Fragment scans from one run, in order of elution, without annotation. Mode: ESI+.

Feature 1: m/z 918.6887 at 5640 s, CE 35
         m/z       I(rel)
     900.640         1.00
     781.638         0.10
     714.563         0.08
     594.712         0.14
     584.902         0.04
     576.531         0.51
     567.794         0.08
     558.261         0.11
     546.903         0.09
     491.364         0.10

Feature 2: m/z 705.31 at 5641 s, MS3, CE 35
         m/z       I(rel)
     661.330         0.33
     617.499         0.36
     579.253         0.31
     573.310         0.14
     469.262         0.19
     441.270         0.18
     397.303         0.13
     335.052         0.21
     291.226         1.00
     247.192         0.22

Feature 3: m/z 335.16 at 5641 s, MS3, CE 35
         m/z       I(rel)
     247.289         1.00
     188.533         0.09

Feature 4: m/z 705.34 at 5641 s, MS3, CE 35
         m/z       I(rel)
     661.347         0.20
     617.369         0.33
     579.294         0.28
     573.212         0.28
     469.190         0.19
     342.980         0.16
     335.154         0.44
     309.092         0.21
     291.099         1.00
     247.142         0.15

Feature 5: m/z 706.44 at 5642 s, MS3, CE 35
         m/z       I(rel)
     661.216         0.89
     618.427         0.29
     617.395         0.50
     335.174         0.62
     317.261         0.51
     308.945         0.41
     292.251         0.30
     291.306         1.00
     255.176         0.28
     247.333         0.35

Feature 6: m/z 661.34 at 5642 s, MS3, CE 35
         m/z       I(rel)
     643.160         0.35
     617.364         0.70
     535.284         0.45
     423.307         0.31
     335.111         0.41
     317.294         0.41
     291.234         1.00
     264.870         0.26
     247.243         0.28
     220.956         0.27

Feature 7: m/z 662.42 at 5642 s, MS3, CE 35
         m/z       I(rel)
     618.386         0.57
     617.514         0.46
     536.288         0.33
     344.490         0.21
     336.018         0.48
     323.058         0.24
     317.252         0.30
     292.342         1.00
     291.256         0.73
     264.920         0.27

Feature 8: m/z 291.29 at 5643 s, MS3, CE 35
         m/z       I(rel)
     247.155         1.00
     191.225         0.03
     177.462         0.04
     165.061         0.15
     146.983         0.31
     135.148         0.07
     120.694         0.04

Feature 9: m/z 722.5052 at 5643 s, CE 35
         m/z       I(rel)
     706.451         0.29
     705.324         1.00
     661.446         0.03
     617.399         0.04
     579.317         0.03
     335.105         0.06
     309.106         0.03
     291.280         0.06

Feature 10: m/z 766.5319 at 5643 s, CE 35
         m/z       I(rel)
     749.358         1.00
     705.392         0.05
     661.573         0.03
     623.410         0.04
     617.209         0.02
     378.949         0.02
     353.071         0.03
     335.171         0.04
     291.290         0.08
     247.252         0.02

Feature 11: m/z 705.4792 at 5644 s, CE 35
         m/z       I(rel)
     661.471         0.61
     617.202         0.61
     579.326         0.79
     573.246         0.31
     397.217         0.42
     343.396         0.21
     335.192         0.81
     291.275         1.00
     265.079         0.28
     247.083         0.62

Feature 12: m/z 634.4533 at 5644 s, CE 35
         m/z       I(rel)
     617.335         1.00
     573.357         0.03
     529.305         0.03
     491.253         0.04
     335.128         0.04
     291.191         0.06

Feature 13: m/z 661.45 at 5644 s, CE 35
         m/z       I(rel)
     643.388         0.24
     617.395         0.59
     573.288         0.49
     535.187         0.36
     335.044         0.40
     291.295         1.00
     289.223         0.21
     264.996         0.25
     247.044         0.23
     235.016         0.25

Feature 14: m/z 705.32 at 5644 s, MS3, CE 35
         m/z       I(rel)
     661.583         0.33
     617.324         0.51
     579.291         0.24
     446.997         0.17
     441.364         0.19
     405.030         0.13
     291.194         1.00
     265.167         0.16
     247.220         0.13
     220.941         0.19

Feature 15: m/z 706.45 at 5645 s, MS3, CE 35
         m/z       I(rel)
     687.309         0.14
     661.528         0.29
     617.546         0.27
     579.353         0.27
     573.381         0.16
     361.330         0.16
     353.308         0.31
     335.131         0.50
     291.251         1.00
     235.130         0.18

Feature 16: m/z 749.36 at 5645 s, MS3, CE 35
         m/z       I(rel)
     661.382         0.36
     623.359         0.35
     557.524         0.38
     402.953         0.36
     359.471         0.50
     343.320         0.66
     335.178         0.35
     333.463         0.39
     299.718         0.35
     291.264         1.00

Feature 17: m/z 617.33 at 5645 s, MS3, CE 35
         m/z       I(rel)
     599.551         0.22
     573.416         0.90
     529.297         0.47
     491.369         0.50
     441.491         0.17
     335.031         0.65
     291.245         1.00
     247.172         0.38
     235.122         0.21
     221.063         0.22

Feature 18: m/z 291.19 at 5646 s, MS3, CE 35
         m/z       I(rel)
     247.134         1.00
     165.247         0.05
     163.116         0.12
     147.154         0.10
      85.150         0.05

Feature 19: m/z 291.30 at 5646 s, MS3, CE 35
         m/z       I(rel)
     247.142         1.00
     177.097         0.22
     165.223         0.18
     147.059         0.27
     126.956         0.05
      84.827         0.05

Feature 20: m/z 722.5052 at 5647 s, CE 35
         m/z       I(rel)
     706.322         0.35
     705.319         1.00
     661.295         0.04
     617.302         0.03
     579.233         0.03
     353.142         0.02
     335.073         0.04
     309.154         0.03
     291.192         0.06
     265.124         0.02

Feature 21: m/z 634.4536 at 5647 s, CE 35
         m/z       I(rel)
     617.375         1.00
     573.356         0.02
     529.332         0.03
     491.309         0.03
     335.085         0.04

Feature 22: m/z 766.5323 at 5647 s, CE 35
         m/z       I(rel)
     749.446         1.00
     731.331         0.02
     705.212         0.05
     661.389         0.03
     529.242         0.03
     441.239         0.03
     335.134         0.09
     309.010         0.02
     291.219         0.06
     265.160         0.03

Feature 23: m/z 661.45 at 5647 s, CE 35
         m/z       I(rel)
     643.628         0.19
     617.385         0.53
     573.389         0.42
     535.234         0.29
     441.282         0.25
     335.048         0.64
     309.047         0.20
     299.228         0.14
     291.205         1.00
     247.224         0.16

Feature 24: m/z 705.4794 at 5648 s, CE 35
         m/z       I(rel)
     687.457         0.35
     661.168         0.67
     617.524         0.28
     579.235         0.35
     485.320         0.22
     335.087         0.21
     317.352         0.20
     291.198         1.00
     279.115         0.19
     247.310         0.23

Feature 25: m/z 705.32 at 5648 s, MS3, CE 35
         m/z       I(rel)
     687.404         0.25
     661.370         1.00
     617.351         0.50
     573.413         0.18
     441.196         0.18
     353.215         0.13
     343.115         0.16
     335.166         0.68
     291.347         0.82
     265.121         0.35

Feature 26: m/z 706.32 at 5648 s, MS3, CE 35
         m/z       I(rel)
     661.313         0.56
     617.322         0.74
     579.479         0.20
     573.347         0.39
     425.370         0.19
     335.143         0.42
     309.097         0.28
     291.280         1.00
     279.092         0.17
     247.216         0.21

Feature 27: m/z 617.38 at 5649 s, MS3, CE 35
         m/z       I(rel)
     573.186         0.66
     529.349         0.39
     491.309         0.90
     485.110         0.22
     403.188         0.22
     335.056         0.83
     317.066         0.21
     299.170         0.20
     291.122         1.00
     279.053         0.18

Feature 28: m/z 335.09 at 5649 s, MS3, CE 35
         m/z       I(rel)
     247.363         1.00
     127.209         0.11
      82.579         0.22

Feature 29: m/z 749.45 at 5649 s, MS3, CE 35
         m/z       I(rel)
     705.730         0.28
     560.438         0.30
     529.495         0.32
     469.422         1.00
     464.030         0.44
     405.340         0.35
     353.113         0.57
     317.089         0.37
     291.263         0.61
     222.963         0.45

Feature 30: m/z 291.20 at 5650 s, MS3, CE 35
         m/z       I(rel)
     247.209         1.00
     177.172         0.03
     165.050         0.17
     163.321         0.04
     159.174         0.14
     147.097         0.08
     135.280         0.05
     118.991         0.04

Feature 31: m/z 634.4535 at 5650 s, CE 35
         m/z       I(rel)
     617.286         1.00
     573.297         0.03
     529.296         0.02
     491.314         0.05
     335.078         0.04
     291.322         0.03

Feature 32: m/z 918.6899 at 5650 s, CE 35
         m/z       I(rel)
     900.481         0.76
     882.529         0.22
     831.564         0.48
     576.508         1.00
     474.281         0.09
     353.247         0.07

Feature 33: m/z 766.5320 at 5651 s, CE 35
         m/z       I(rel)
     749.326         1.00
     705.242         0.02
     623.429         0.03
     579.464         0.04
     397.194         0.02
     353.220         0.03
     335.203         0.04
     291.317         0.07

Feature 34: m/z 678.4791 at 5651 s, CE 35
         m/z       I(rel)
     663.419         0.38
     662.346         1.00
     618.331         0.04
     574.420         0.03
     335.389         0.02
     308.990         0.02
     292.277         0.02
     265.166         0.02

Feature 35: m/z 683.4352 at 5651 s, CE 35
         m/z       I(rel)
     665.373         0.05
     598.466         0.20
     597.477         1.00
     558.425         0.06
     557.436         0.26
     435.467         0.10
     420.443         0.05
     419.403         0.20
     331.279         0.08
     287.213         0.06

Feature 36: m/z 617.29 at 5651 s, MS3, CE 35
         m/z       I(rel)
     573.285         0.47
     529.334         0.30
     491.348         0.59
     335.183         0.83
     317.296         0.17
     305.211         0.27
     299.131         0.18
     291.260         1.00
     247.308         0.25
     221.076         0.15

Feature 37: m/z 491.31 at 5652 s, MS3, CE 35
         m/z       I(rel)
     447.757         0.18
     447.097         0.49
     385.331         1.00
     299.170         0.34
     279.035         0.19
     265.272         0.16
     208.973         0.41
     192.931         0.20
     191.290         0.66
     164.907         0.54

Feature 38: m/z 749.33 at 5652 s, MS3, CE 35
         m/z       I(rel)
     731.252         0.31
     705.750         0.42
     661.708         1.00
     441.161         0.27
     367.624         0.42
     305.211         0.42
     291.338         0.27
     276.983         0.33
     265.017         0.52
     220.922         0.69

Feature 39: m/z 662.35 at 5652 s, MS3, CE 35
         m/z       I(rel)
     618.543         0.64
     573.948         0.29
     536.238         0.58
     448.289         0.24
     336.129         0.72
     335.128         0.44
     318.286         0.30
     292.434         1.00
     291.217         0.76
     255.030         0.25

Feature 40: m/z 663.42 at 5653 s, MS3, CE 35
         m/z       I(rel)
     619.327         0.86
     575.415         0.94
     537.426         0.41
     536.409         0.35
     337.167         0.35
     310.537         0.55
     291.789         1.00
     275.102         0.34
     247.451         0.41
     235.231         0.54

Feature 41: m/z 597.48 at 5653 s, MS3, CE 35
         m/z       I(rel)
     463.410         1.00
     436.373         0.53
     435.200         0.32
     419.501         1.00
     391.226         0.53
     376.102         0.34
     347.287         0.42
     331.241         0.50
     303.227         0.40
     243.315         0.33

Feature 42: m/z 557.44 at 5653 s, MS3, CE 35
         m/z       I(rel)
     437.506         1.00

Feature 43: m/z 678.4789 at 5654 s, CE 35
         m/z       I(rel)
     661.336         1.00
     617.373         0.04
     573.384         0.04
     535.375         0.05
     335.204         0.04
     309.062         0.03
     291.209         0.05

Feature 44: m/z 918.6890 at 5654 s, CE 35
         m/z       I(rel)
     900.681         1.00
     883.310         0.19
     858.611         0.09
     822.665         0.14
     812.847         0.35
     800.457         0.16
     743.318         0.08
     594.602         0.16
     555.793         0.15
     282.330         0.14

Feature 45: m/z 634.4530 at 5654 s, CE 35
         m/z       I(rel)
     618.323         0.84
     617.338         1.00
     574.362         0.03
     573.323         0.03
     530.335         0.03
     491.301         0.05
     336.153         0.03
     335.119         0.04
     292.195         0.02
     291.271         0.04

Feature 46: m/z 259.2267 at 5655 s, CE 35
         m/z       I(rel)
     241.182         1.00

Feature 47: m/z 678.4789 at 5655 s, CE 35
         m/z       I(rel)
     663.401         0.74
     662.333         1.00
     619.209         0.03
     618.353         0.03
     574.265         0.02
     537.256         0.03
     536.388         0.03
     336.368         0.03
     292.332         0.04
     291.281         0.05

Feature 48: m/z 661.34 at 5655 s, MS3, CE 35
         m/z       I(rel)
     617.376         0.53
     573.367         0.28
     535.333         0.25
     485.573         0.23
     335.092         0.38
     317.344         0.38
     309.081         0.20
     299.191         0.16
     291.288         1.00
     247.247         0.29

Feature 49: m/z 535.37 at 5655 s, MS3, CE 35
         m/z       I(rel)
     491.429         0.38
     447.396         1.00
     309.055         0.45
     297.178         0.11
     265.162         0.27
     193.244         0.32
     177.258         0.14
     163.017         0.12
     155.133         0.28

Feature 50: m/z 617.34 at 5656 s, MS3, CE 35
         m/z       I(rel)
     573.342         0.45
     529.452         0.40
     491.205         0.81
     335.077         0.66
     317.249         0.20
     299.218         0.20
     291.275         1.00
     279.173         0.18
     265.035         0.32
     247.102         0.26

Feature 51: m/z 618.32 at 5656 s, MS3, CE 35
         m/z       I(rel)
     574.323         0.63
     530.357         0.38
     529.144         0.45
     491.200         1.00
     404.340         0.35
     336.264         0.43
     335.218         0.76
     317.318         0.40
     292.246         0.46
     291.283         0.93

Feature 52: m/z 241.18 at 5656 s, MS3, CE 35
         m/z       I(rel)
     209.158         1.00
     191.265         0.24
     185.335         0.06
     135.188         0.03
     121.019         0.04

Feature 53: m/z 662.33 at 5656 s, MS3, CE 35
         m/z       I(rel)
     643.962         0.58
     618.345         0.83
     574.263         0.82
     530.127         0.70
     529.390         0.51
     336.271         0.61
     335.304         0.53
     292.314         1.00
     291.302         0.70
     248.016         0.86

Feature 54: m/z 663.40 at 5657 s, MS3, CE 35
         m/z       I(rel)
     619.452         0.34
     618.419         0.41
     575.291         0.53
     574.461         0.33
     335.314         0.33
     300.323         0.29
     292.236         1.00
     291.227         0.83
     264.972         0.44
     235.261         0.25

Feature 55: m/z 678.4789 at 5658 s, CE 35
         m/z       I(rel)
     661.331         1.00
     617.404         0.05
     573.344         0.03
     535.280         0.03
     335.074         0.04
     291.295         0.07
     265.153         0.02

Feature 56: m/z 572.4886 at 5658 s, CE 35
         m/z       I(rel)
     439.395         1.00
     411.489         0.15
     383.355         0.36
     355.405         0.15
     327.278         0.51
     299.299         0.18

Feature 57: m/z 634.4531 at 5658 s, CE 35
         m/z       I(rel)
     618.326         0.51
     617.324         1.00
     573.334         0.02
     529.286         0.03
     491.269         0.04
     335.218         0.04
     291.241         0.04

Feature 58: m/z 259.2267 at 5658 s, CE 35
         m/z       I(rel)
     241.177         1.00

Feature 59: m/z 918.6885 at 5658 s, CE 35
         m/z       I(rel)
     900.713         1.00
     820.633         0.07
     800.303         0.08
     775.864         0.13
     721.479         0.06
     638.447         0.09
     625.828         0.13
     594.452         0.11
     576.508         0.54
     551.986         0.06

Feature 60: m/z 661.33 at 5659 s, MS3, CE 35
         m/z       I(rel)
     617.395         0.65
     573.310         0.48
     535.316         0.27
     529.180         0.17
     341.032         0.16
     335.106         0.45
     308.892         0.16
     299.266         0.28
     291.264         1.00
     247.296         0.15

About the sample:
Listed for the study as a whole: food metagenome, blank sample
Instrument: LTQ-FT (Thermo Fisher Scientific)
Sample: food: Cheese (Parmesan); organism: food metagenome
Data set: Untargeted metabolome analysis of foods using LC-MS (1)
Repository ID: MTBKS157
